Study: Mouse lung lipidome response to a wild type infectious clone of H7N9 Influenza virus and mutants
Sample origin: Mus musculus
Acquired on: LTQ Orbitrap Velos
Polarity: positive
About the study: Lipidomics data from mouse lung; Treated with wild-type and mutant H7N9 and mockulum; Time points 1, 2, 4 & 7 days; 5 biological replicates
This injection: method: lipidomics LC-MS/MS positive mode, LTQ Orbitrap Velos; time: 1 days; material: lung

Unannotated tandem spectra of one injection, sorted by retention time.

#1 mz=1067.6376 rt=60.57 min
m/z (Th)	rel_int
955.5147	14
899.4522	37
843.3903	100
787.3270	59
731.2654	15

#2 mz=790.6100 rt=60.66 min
m/z (Th)	rel_int
773.6047	2
772.7209	5
771.7634	3
747.6007	7
734.3882	2
649.7126	11
606.4386	4
605.6416	89
186.0224	12
185.0133	25
183.9979	100

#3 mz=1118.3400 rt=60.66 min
m/z (Th)	rel_int
1101.3868	16
1055.4417	40
1044.2067	16
1041.4473	22
1040.8186	17
1036.9462	15
956.9512	31
936.1379	17
632.7272	100
614.6120	66
433.1316	18
431.1841	20
430.4228	31
357.1057	39
355.1040	45
281.1779	18
267.0316	16
264.2149	78

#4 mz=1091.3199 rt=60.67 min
m/z (Th)	rel_int
996.3159	27
911.3184	25
761.2026	30
645.5005	28
627.2665	26
498.3275	28
435.2930	26
393.2496	23
345.6512	25
345.3367	30
264.2678	100
145.9644	29
112.8751	24
97.0029	24

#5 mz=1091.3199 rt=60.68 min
m/z (Th)	rel_int
1074.1605	38
1073.0160	100
1068.9159	41
1067.7678	37
1056.5162	28
1042.2496	76
605.7186	30
604.7632	77
587.7329	25
586.7893	36
431.2264	29

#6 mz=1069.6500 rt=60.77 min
m/z (Th)	rel_int
1013.5845	14
957.5205	92
956.5186	22
901.4578	100
900.4556	37
899.4525	3
845.3953	80
844.3929	49
843.3929	8
789.3314	15
788.3323	12
733.2749	2

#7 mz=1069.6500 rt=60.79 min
m/z (Th)	rel_int
1013.6740	100
1012.7039	12
957.6206	17
956.6200	5

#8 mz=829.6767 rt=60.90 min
m/z (Th)	rel_int
820.4214	13
811.7949	64
810.8959	11
799.3268	6
788.7201	6
787.6934	38
786.6637	16
785.5774	15
771.7532	7
770.7141	38
769.9722	25
731.7673	8
688.7274	21
687.7327	6
644.8048	6
605.4718	6
465.3624	13
183.9921	100

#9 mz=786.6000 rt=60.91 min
m/z (Th)	rel_int
768.7728	9
767.7684	6
731.3656	7
727.5948	18
726.5955	46
725.6603	4
645.6978	10
644.7365	2
603.6482	2
602.6143	6
601.6555	4
185.0118	4
184.0013	100

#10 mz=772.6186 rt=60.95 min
m/z (Th)	rel_int
754.8296	9
753.8629	3
729.5531	6
713.5897	8
712.9083	6
631.6439	58
630.8034	3
599.5854	2
532.4354	6
515.5192	2
504.3746	2
184.8558	3
184.0032	100

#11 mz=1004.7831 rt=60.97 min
m/z (Th)	rel_int
987.9492	12
986.8795	40
959.9341	8
945.8179	9
944.7692	13
942.0294	9
924.0853	10
811.8544	10
810.7849	8
725.7614	8
723.6113	23
649.6786	7
625.6096	100
624.5612	73
623.6693	32
620.4186	6
601.7142	11
599.6123	11

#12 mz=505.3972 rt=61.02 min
m/z (Th)	rel_int
493.4247	18
488.4130	43
486.5470	23
463.5447	10
460.3015	100
459.4922	16
455.7687	18
447.4598	40
445.4995	38
443.4657	15
431.5291	14
430.4257	16
405.3777	14
349.3729	11
335.3471	12
282.1342	11
281.0616	16
125.0993	12

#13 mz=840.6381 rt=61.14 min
m/z (Th)	rel_int
822.8203	3
810.8851	3
793.7400	2
781.6870	5
780.6819	13
779.7267	3
656.5543	4
655.6525	100
654.8539	4
184.0092	35

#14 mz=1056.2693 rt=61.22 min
m/z (Th)	rel_int
1039.0389	46
520.1637	23
519.1399	20
463.3196	23
446.1420	72
445.1519	82
430.1908	45
429.1813	56
372.1600	29
371.1675	100
356.1435	44
355.1299	91
342.0498	23
340.9949	43
282.0015	20
281.0074	33
268.0360	18
267.0500	49

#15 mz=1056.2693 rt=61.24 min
m/z (Th)	rel_int
1038.0784	15
997.8425	9
996.0530	11
774.5977	8
650.6942	22
649.6307	7
593.2993	8
519.2170	22
503.2052	15
445.1331	83
429.0563	64
371.1564	100
355.0794	92
340.9998	56
324.9579	17
281.0985	32
266.9752	33
250.9806	13

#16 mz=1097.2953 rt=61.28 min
m/z (Th)	rel_int
1081.0428	54
1080.0972	100
1064.1727	15
1040.0836	30
1038.0125	25
1010.0911	42
998.9912	21
982.9491	18
961.8737	15
938.0007	17
927.1384	17
845.9833	15
840.0007	23
836.8219	16
835.7987	68
809.6819	21
740.2856	14
697.6484	15

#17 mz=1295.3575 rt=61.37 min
m/z (Th)	rel_int
1262.4154	13
1261.2499	100
1259.7216	9
1244.5703	7
1235.9102	10
1221.9209	13
1092.0826	7
1058.0342	5
972.1630	9
791.5598	6
776.5544	14
740.5581	7
431.4329	11
411.3102	7
371.7680	5
371.1083	14
355.1445	5
341.0154	6

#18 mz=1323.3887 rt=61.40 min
m/z (Th)	rel_int
1306.1686	14
1261.1407	100
1259.3064	9
963.7512	9
578.4862	9
519.2965	13
504.3375	16
503.3296	18
431.2524	21
430.2569	40
429.2601	46
357.1180	18
356.1103	15
355.1464	43
342.1775	10
341.0381	40
328.0897	14
281.1701	16

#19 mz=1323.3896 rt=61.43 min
m/z (Th)	rel_int
1304.9067	10
1260.4282	100
1259.6755	20
1243.4187	19
958.0419	11
957.2776	12
793.6425	11
635.5226	10
504.3079	17
503.2959	27
430.1393	15
429.2403	23
369.3641	8
359.1080	9
355.1219	46
342.0555	9
324.9594	10
281.2480	12

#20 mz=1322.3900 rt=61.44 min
m/z (Th)	rel_int
1259.2030	38
1243.2477	11
1014.7198	16
615.6866	10
577.2727	17
519.3232	23
503.2622	74
445.3007	14
429.1243	62
415.0840	17
372.0123	13
370.9432	10
356.1251	11
355.1588	100
341.0634	40
326.9781	17
325.0858	15
281.0516	17

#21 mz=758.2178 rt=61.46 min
m/z (Th)	rel_int
475.0008	6
429.0870	15
415.0349	55
359.0272	74
355.0683	46
344.9748	22
341.0164	48
326.9640	6
299.0605	100
285.0084	16
281.0500	79
239.0938	22
225.0418	33
221.0833	43
184.0724	68
167.0546	15
149.0442	68
147.0650	5

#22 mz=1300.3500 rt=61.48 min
m/z (Th)	rel_int
1298.1033	100
1280.2377	45
1243.9385	51
1221.3593	42
1185.4719	48
1185.0930	41
1117.2469	43
998.3110	52
923.3633	42
917.8958	58
586.1141	49
553.2510	48
519.9652	43
316.1913	48
297.8315	43
294.8036	48
193.9767	44
137.9241	43

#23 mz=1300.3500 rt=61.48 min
m/z (Th)	rel_int
1265.4806	100

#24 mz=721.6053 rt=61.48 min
m/z (Th)	rel_int
185.0760	16
184.0723	100
124.9992	3

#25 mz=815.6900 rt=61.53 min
m/z (Th)	rel_int
797.8187	13
796.7515	18
185.9737	4
185.0164	19
184.0467	100

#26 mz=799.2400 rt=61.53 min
m/z (Th)	rel_int
781.7479	22
780.9772	7
756.6287	6
755.6073	13
740.5681	11
739.6190	29
738.8738	3
675.6014	2
658.6644	7
657.7394	24
656.7815	2
616.7344	2
615.6906	4
571.4678	6
543.5232	4
184.8833	3
184.0051	100

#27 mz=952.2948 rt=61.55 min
m/z (Th)	rel_int
933.9459	2
904.0134	4
903.3578	100
902.6871	13
681.2080	8
607.2160	3
385.1506	2
311.1123	3
237.0630	16

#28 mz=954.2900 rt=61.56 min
m/z (Th)	rel_int
936.0247	3
905.9950	3
905.3113	100
904.4967	12
835.8159	3
683.2760	3
682.3218	3
239.1003	3
238.1220	2
237.0202	10

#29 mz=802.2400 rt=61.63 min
m/z (Th)	rel_int
784.7924	10
783.8425	18
765.9689	2
759.6187	57
758.6095	4
743.6960	6
742.7273	6
679.6692	4
678.6604	10
661.7058	26
660.6908	39
659.7360	5
639.8044	3
509.2903	2
491.4168	3
418.3645	2
184.9343	7
183.9672	100

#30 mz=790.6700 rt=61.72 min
m/z (Th)	rel_int
186.0767	12
185.0760	22
184.0723	100
124.9993	4

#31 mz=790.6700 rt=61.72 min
m/z (Th)	rel_int
773.6539	2
772.6274	10
747.6771	6
649.6876	7
605.6366	100
186.1322	6
185.0585	13
184.0512	48

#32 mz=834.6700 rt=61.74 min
m/z (Th)	rel_int
816.8524	5
776.6953	100
775.6829	24
774.6782	29
747.6830	11
649.6606	12
446.3983	8

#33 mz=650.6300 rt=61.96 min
m/z (Th)	rel_int
633.5976	5
632.6677	100
614.8727	3
605.5722	8
594.4648	9

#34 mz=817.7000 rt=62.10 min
m/z (Th)	rel_int
799.7819	14
798.7667	14
774.6882	3
758.6562	5
757.7822	4
186.0365	11
184.9867	26
184.0035	100

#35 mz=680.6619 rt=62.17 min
m/z (Th)	rel_int
663.5078	21
662.5438	100
645.6677	4
644.7466	6
635.5806	14
624.5043	13
622.6061	18
620.4185	5
617.5660	15
604.6476	9
603.6222	4
575.5479	35
409.3025	6
407.3534	29
384.0490	5
383.3402	28
381.3618	10
263.2292	4

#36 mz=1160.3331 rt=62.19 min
m/z (Th)	rel_int
1143.0791	5
1126.5037	28
1125.7405	22
1112.3708	100
1111.5923	28
1110.5208	5
1105.9922	5
504.1928	5
503.2360	8
446.1424	5
430.1655	27
429.1187	33
372.2505	5
356.0964	12
355.0904	28
340.9973	12
281.0503	8
267.0178	6

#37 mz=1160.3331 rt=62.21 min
m/z (Th)	rel_int
1142.9774	10
1142.2019	17
1125.5514	52
1124.7194	12
1111.4574	100
1110.7361	15
1109.7687	16
1097.3555	8
1095.3076	9
998.9268	11
503.1859	24
445.2576	18
429.1989	75
371.2756	9
355.1091	84
341.1274	23
281.0876	23
267.0441	9

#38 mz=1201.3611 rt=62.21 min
m/z (Th)	rel_int
1185.8840	24
1185.1584	26
1184.0265	87
1171.1548	54
1146.1029	26
1143.9392	67
1142.2672	100
1117.4749	23
1070.0486	45
1014.1068	30
999.1449	31
928.0786	23
902.1953	26
858.0913	25
845.7223	45
843.2418	33
835.7269	33
832.5552	36

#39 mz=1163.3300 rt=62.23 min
m/z (Th)	rel_int
1146.0586	7
1128.2979	39
1114.2761	100
1113.1555	14
1098.2726	6
1078.9109	7
505.2357	7
504.2798	8
432.1135	10
431.1662	17
430.1928	15
429.1249	23
357.2379	14
356.1526	12
355.0632	31
341.9598	19
281.0929	9
267.0297	6

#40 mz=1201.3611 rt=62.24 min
m/z (Th)	rel_int
1184.2125	39
1183.1946	61
1166.1011	54
1157.1093	49
1155.0135	71
1153.9196	100
1142.1342	49
1141.1608	34
1120.1088	31
1116.1022	63
1098.8951	32
1018.8085	30
915.6583	31
841.8527	36
837.8116	35
836.8677	36
836.1564	31
793.3923	56

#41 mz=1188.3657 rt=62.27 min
m/z (Th)	rel_int
1126.5684	20
1114.1129	9
1112.5432	41
1054.3400	9
887.9585	10
764.7451	10
504.2015	18
503.2750	21
446.2234	15
445.1702	24
430.1041	60
429.1399	98
356.1077	26
355.1719	100
342.2261	13
341.0522	10
281.0542	27
267.0635	10

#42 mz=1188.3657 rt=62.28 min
m/z (Th)	rel_int
1170.0812	6
1141.9619	7
1140.9099	9
1125.4056	35
1111.4546	16
1102.1337	7
1014.2572	7
903.5255	7
811.8461	5
503.1467	25
445.0975	13
429.0721	100
371.1409	12
368.9519	6
355.0531	66
340.9635	35
324.9584	10
281.0453	30

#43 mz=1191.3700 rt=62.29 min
m/z (Th)	rel_int
1174.1930	32
1172.6481	38
1128.3634	42
1114.5138	86
1113.6790	34
505.2924	32
504.3184	24
431.0969	100
430.2177	92
429.2641	41
358.1376	30
357.0192	47
356.1605	72
355.1312	98
342.0565	31
341.0562	25
281.1103	40
267.0713	28

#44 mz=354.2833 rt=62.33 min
m/z (Th)	rel_int
337.2420	27
267.0058	2
175.0236	68
103.0890	100

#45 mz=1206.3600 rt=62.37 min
m/z (Th)	rel_int
1190.3922	32
1188.8656	39
1188.1760	100
1161.9095	23
1148.9987	33
1147.8325	60
1132.3329	22
1128.1804	23
1115.0389	27
1106.8615	21
1058.0673	21
892.7792	24
751.6252	20
725.6218	22
597.5378	22
553.6366	22
479.4534	22
427.9380	23

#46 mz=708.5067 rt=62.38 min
m/z (Th)	rel_int
607.3873	7
551.3254	36
495.2633	100
439.2010	23
383.1390	2
185.0764	3
184.0723	16

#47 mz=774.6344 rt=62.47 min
m/z (Th)	rel_int
757.7750	2
756.7372	11
755.8047	3
731.5742	20
651.7150	3
650.6655	8
633.7028	89
633.0274	3
551.6635	9
536.4457	11
518.5192	14
390.3029	6
185.0807	2
184.0120	100

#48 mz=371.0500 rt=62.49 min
m/z (Th)	rel_int
371.0533	6
353.0424	4
329.0063	11
310.9958	10
268.9488	8
195.0351	100
192.8968	2
159.0143	3
116.9677	15

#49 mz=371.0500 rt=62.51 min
m/z (Th)	rel_int
355.0819	26
354.2421	3
353.1357	29
352.4122	8
328.9588	100
326.1640	4
325.2989	7
313.0821	3
311.0183	12
294.9541	13
268.9484	4
268.3263	4
259.1068	30
241.0948	10
203.1211	3
194.9980	24
146.9671	9
129.0616	12

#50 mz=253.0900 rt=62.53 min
m/z (Th)	rel_int
235.2020	4
235.1663	5
235.1276	3
217.1582	4
211.1518	4
211.0295	14
197.1171	4
195.0349	21
193.0011	3
168.9830	100
150.9723	6
149.1318	4
132.9622	14
126.9365	11
116.9676	11
109.1006	5
108.9260	48
100.1115	9

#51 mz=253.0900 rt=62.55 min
m/z (Th)	rel_int
236.1529	6
235.1134	86
225.1938	4
217.0973	20
210.9714	100
210.1190	4
209.1966	5
207.0776	10
197.1141	10
194.9577	45
193.0643	22
179.1736	4
168.9958	13
165.1096	4
151.0802	7
125.0507	5
122.9963	7
109.0143	4

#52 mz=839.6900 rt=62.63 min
m/z (Th)	rel_int
839.6866	11
780.6112	3
779.6066	4
656.6208	25
655.6147	43
654.6091	10
634.6417	5
634.5753	3
633.6377	9
207.9967	2
185.0760	7
184.0724	100
148.9854	2
147.9845	5
146.9811	74
124.9993	7
95.0854	2

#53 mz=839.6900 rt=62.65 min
m/z (Th)	rel_int
821.8492	4
792.7202	4
781.5302	2
780.6835	39
779.7279	100
778.7512	9
762.6367	2
698.7292	6
656.6584	3
655.7256	6
654.6741	11
184.0410	10

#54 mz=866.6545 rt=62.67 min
m/z (Th)	rel_int
849.7803	4
848.8947	14
848.2347	6
819.8374	3
808.8169	5
807.7086	17
806.6774	10
803.8661	8
784.7484	8
781.7902	6
779.7614	4
768.7108	3
725.8577	7
683.7987	3
681.7537	40
610.5942	3
609.6071	4
184.0021	100

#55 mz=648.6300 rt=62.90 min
m/z (Th)	rel_int
509.5743	35
506.9957	38
413.8799	34
357.3300	28
345.2996	30
280.2646	50
264.2655	55
262.2516	93
184.0724	46
123.1158	44
111.1167	50
109.1002	100
100.1113	87

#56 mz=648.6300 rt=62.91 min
m/z (Th)	rel_int
631.7039	15
630.6960	100
613.6967	3
612.7430	5
603.6693	7
593.4930	6
592.5546	6
591.5954	3
588.6611	4
537.3069	2

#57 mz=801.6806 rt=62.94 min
m/z (Th)	rel_int
801.6855	6
783.7478	26
782.8401	4
660.6923	11
545.4932	3
184.7950	4
183.9570	100

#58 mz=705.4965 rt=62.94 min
m/z (Th)	rel_int
705.4973	65
579.3573	100
453.2172	76
327.0768	33
184.0724	6

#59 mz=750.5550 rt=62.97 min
m/z (Th)	rel_int
705.4971	100
626.5815	21
579.3571	50
453.2172	16
327.0763	3
186.0767	3
185.0760	10
184.0723	43
146.9812	3

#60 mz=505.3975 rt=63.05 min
m/z (Th)	rel_int
496.9856	19
488.4295	18
487.4364	100
474.9375	6
469.5044	7
463.3831	5
460.3650	17
459.4467	21
447.3840	21
444.8362	5
442.4385	5
429.3667	8
417.3156	9
387.3892	6
379.3836	5
375.3883	10
283.2514	14
282.2502	8

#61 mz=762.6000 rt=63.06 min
m/z (Th)	rel_int
717.7909	3
663.4993	13
621.7879	10
577.6060	11
185.0386	3
184.0360	100

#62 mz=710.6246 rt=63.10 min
m/z (Th)	rel_int
693.6604	11
692.6194	11
666.6709	3
665.5228	100
664.4281	10
647.5220	5
629.5388	2
609.4768	4
577.6146	18
576.5708	5
549.5858	5
465.4630	2
439.4279	10
438.3585	13
437.3424	6
411.3662	6
410.3689	8
409.4005	5

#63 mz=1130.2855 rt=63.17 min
m/z (Th)	rel_int
1112.9900	16
1112.0903	39
1071.2092	16
1069.9508	15
1067.8414	9
869.8104	9
519.2998	12
503.1419	21
445.0978	63
429.1130	44
371.1370	99
356.0057	8
355.0919	100
341.0070	54
324.9997	17
280.9909	29
269.0196	8
267.0779	20

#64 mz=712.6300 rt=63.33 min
m/z (Th)	rel_int
695.7526	15
694.7683	46
693.9404	15
668.6968	7
667.6802	16
614.7396	13
607.6946	9
588.7078	12
579.6582	9
578.5934	7
566.5853	7
565.6949	6
439.5186	11
426.4504	100
425.4370	96
413.5088	13
412.4591	12
411.5016	9

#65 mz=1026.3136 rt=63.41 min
m/z (Th)	rel_int
993.8956	6
986.0873	5
920.5764	6
799.1664	5
702.2477	6
649.5122	24
627.5386	6
567.2825	5
476.2784	6
402.2368	36
359.4207	6
304.2576	10
239.0742	15
238.0788	25
237.0781	100
223.0657	7
184.9235	6
162.9006	6

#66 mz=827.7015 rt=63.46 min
m/z (Th)	rel_int
809.7788	53
768.6436	6
767.6602	14
743.6654	5
729.6809	8
715.6617	10
701.7308	5
686.7559	10
685.7280	4
599.5433	38
587.5099	4
573.5098	7
572.2411	4
571.5139	100
549.5945	6
515.5154	6
497.4584	8
183.9877	45

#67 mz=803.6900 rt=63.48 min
m/z (Th)	rel_int
785.7715	24
784.8042	15
760.6420	13
759.5564	11
744.7324	4
743.7887	2
679.7563	3
662.7073	43
661.6903	4
185.9841	7
184.9984	24
183.9965	100

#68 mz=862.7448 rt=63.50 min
m/z (Th)	rel_int
862.7372	63
845.7208	20
844.7108	24
827.7451	13
817.7678	22
803.6504	100
799.8025	19
775.5161	39
764.7198	12
721.6959	12
677.6229	55
655.6384	20
591.5007	12
589.6154	17
575.6096	15
563.5386	28
561.4883	24
549.4840	13

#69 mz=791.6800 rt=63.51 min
m/z (Th)	rel_int
773.7338	6
772.7665	4
748.6427	4
747.7051	2
731.7543	2
709.5338	3
667.7993	5
666.7189	6
650.6088	6
649.6722	3
606.6221	13
186.0652	3
185.0235	17
184.0462	100

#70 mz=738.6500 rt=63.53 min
m/z (Th)	rel_int
721.6414	37
720.6466	100
703.6270	43
695.5364	27
693.6041	40
679.5354	25
678.6332	30
675.6215	24
650.6013	22
647.5219	22
623.5291	38
614.6952	57
605.6044	20
597.6157	45
439.3753	22
437.3737	21
378.2205	51
183.9827	28

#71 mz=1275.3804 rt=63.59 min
m/z (Th)	rel_int
1259.1664	57
1257.9097	48
1229.9580	31
1216.1554	100
1214.3684	67
1188.2234	22
1129.6620	30
1070.1569	28
1005.7576	28
1004.7631	24
970.0740	36
968.9412	42
896.7614	72
865.7449	24
837.1493	25
781.7114	27
679.7344	25
486.2116	22

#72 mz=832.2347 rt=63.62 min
m/z (Th)	rel_int
429.0871	6
418.9940	6
415.0351	22
400.9835	9
359.0273	25
355.0685	100
344.9750	10
341.0165	16
299.0606	45
285.0085	26
281.0501	34
266.9978	4
239.0939	20
225.0419	18
221.0834	41
184.0724	16
167.0547	7
149.0443	33

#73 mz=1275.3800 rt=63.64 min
m/z (Th)	rel_int
1262.1326	42
1256.9760	83
1245.4250	44
1239.1869	66
1217.1918	78
1216.3811	100
1215.1027	100
1182.9784	77
1027.4351	44
1018.3391	59
988.9851	49
984.7677	40
968.7883	64
868.7279	49
819.8008	41
798.9867	50
659.7477	53
639.6671	54

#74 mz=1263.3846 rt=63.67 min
m/z (Th)	rel_int
1246.2080	77
1230.1945	36
1220.4109	43
1200.3397	31
1186.1096	35
1132.5699	30
1007.5743	30
978.3312	47
971.8763	38
840.0114	30
791.8022	39
763.7319	35
503.2014	34
429.0670	100
357.1923	35
356.1205	33
327.0800	44
281.9239	56
